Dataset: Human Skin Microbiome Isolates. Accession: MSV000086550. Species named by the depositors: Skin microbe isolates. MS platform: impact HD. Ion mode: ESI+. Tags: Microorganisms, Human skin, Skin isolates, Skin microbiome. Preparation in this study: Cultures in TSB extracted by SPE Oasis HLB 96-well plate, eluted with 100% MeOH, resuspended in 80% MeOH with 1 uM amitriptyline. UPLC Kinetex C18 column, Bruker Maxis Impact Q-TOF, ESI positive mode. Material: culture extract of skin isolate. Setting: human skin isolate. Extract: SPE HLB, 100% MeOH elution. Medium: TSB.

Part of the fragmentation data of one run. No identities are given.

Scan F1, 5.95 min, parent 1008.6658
227.1593;32
324.2067;27
328.1772;25
437.2957;27
441.2654;48
455.3056;37
568.3941;35
685.4505;100
686.4540;36
1008.6661;85

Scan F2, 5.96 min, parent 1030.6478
523.8051;1
707.4359;1
786.4617;1
917.5696;1
1030.6482;100

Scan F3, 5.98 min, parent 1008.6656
227.1592;27
324.2071;27
328.1763;23
437.2968;25
441.2661;51
455.3055;33
568.3932;33
685.4495;100
686.4540;37
1008.6647;89

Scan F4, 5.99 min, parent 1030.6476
707.4280;1
786.4674;1
1030.6470;100

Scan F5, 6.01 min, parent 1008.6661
227.1594;38
324.2062;32
328.1768;30
437.2958;34
441.2658;55
455.3048;34
568.3935;42
685.4503;100
686.4545;42
1008.6653;90

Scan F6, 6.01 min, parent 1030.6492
707.4324;1
786.4564;1
1030.6483;100

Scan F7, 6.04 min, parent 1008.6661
324.2087;29
328.1756;23
437.2974;28
441.2663;48
455.3006;39
554.3551;23
568.3928;34
685.4502;85
686.4545;34
1008.6652;100

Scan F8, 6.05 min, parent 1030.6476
685.4592;2
1030.6450;100

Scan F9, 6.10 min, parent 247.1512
70.0332;7
98.0309;8
120.0532;21
124.0612;100
125.0603;8
148.0631;21
154.0499;23
165.0909;18
172.0917;7
181.0764;6

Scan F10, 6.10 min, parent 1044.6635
707.4348;1
1044.6631;100

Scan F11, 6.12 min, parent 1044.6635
707.4359;1
800.4818;1
1044.6636;100

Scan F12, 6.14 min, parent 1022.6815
227.1593;28
328.1772;23
338.2231;25
441.2659;47
451.3119;22
469.3234;30
582.4101;30
685.4499;100
686.4535;36
1022.6813;90

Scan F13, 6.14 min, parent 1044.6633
707.4315;1
1044.6635;100

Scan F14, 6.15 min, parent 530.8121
362.2007;12
372.7259;23
373.2295;8
408.7187;17
409.2230;13
474.2683;38
474.7697;22
475.2735;9
510.2516;9
530.8114;100

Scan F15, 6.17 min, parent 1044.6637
707.4375;1
800.4847;1
1044.6632;100

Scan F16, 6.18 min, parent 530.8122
362.1930;18
362.6945;9
372.7256;16
408.7167;26
409.2204;8
417.7234;9
474.2690;35
474.7721;22
475.2751;11
530.8107;100

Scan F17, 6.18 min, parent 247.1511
98.0315;5
103.0296;6
107.0299;5
120.0549;20
124.0609;100
125.0640;6
126.0507;5
148.0641;25
154.0500;19
165.0909;8

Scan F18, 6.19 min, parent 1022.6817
227.1593;32
328.1776;24
338.2232;28
441.2663;46
451.3131;24
469.3241;31
582.4106;31
685.4515;100
686.4546;38
1022.6819;87

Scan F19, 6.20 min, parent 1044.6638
707.4315;1
800.4808;1
1044.6635;100

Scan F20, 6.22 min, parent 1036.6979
227.1592;25
328.1773;18
352.2399;21
441.2652;39
483.3405;25
554.3522;17
596.4262;27
685.4509;100
686.4537;36
1036.6960;96

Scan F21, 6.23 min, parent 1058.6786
1058.6796;100

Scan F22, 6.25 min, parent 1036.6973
227.1593;26
328.1765;20
352.2399;24
441.2659;44
465.3285;20
483.3396;30
596.4261;28
685.4507;100
686.4541;38
1036.6967;96

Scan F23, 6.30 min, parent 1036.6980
227.1593;25
328.1771;21
352.2398;26
441.2658;46
465.3289;22
483.3395;29
596.4269;31
685.4506;100
686.4547;35
1036.6970;91

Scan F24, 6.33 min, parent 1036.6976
227.1590;28
328.1761;23
352.2401;26
441.2658;46
465.3282;22
483.3394;28
596.4269;30
685.4512;100
686.4542;38
1036.6976;89

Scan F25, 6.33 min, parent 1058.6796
814.4921;1
1058.6793;100

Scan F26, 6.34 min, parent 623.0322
331.9442;13
393.9636;22
413.9698;17
415.9656;13
455.9831;20
475.9895;23
477.9851;37
540.0045;100
558.0153;31
623.0320;88

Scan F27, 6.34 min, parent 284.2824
81.0379;3
83.0527;3
88.0449;16
95.0563;3
102.0631;4
116.0774;3
149.1110;4
284.2823;100

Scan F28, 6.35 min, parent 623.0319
331.9431;14
393.9634;24
413.9698;14
415.9652;16
455.9830;21
475.9897;24
477.9850;41
540.0043;100
558.0146;35
623.0313;86

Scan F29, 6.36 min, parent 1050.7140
342.1924;33
352.2392;33
455.2827;53
483.3379;28
596.4273;35
699.4662;100
700.4729;36
709.5117;27
937.6302;27
1050.7136;100

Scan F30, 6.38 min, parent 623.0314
331.9443;11
393.9633;24
413.9702;15
415.9665;13
455.9827;19
475.9897;21
477.9850;39
540.0036;100
558.0146;30
623.0314;81
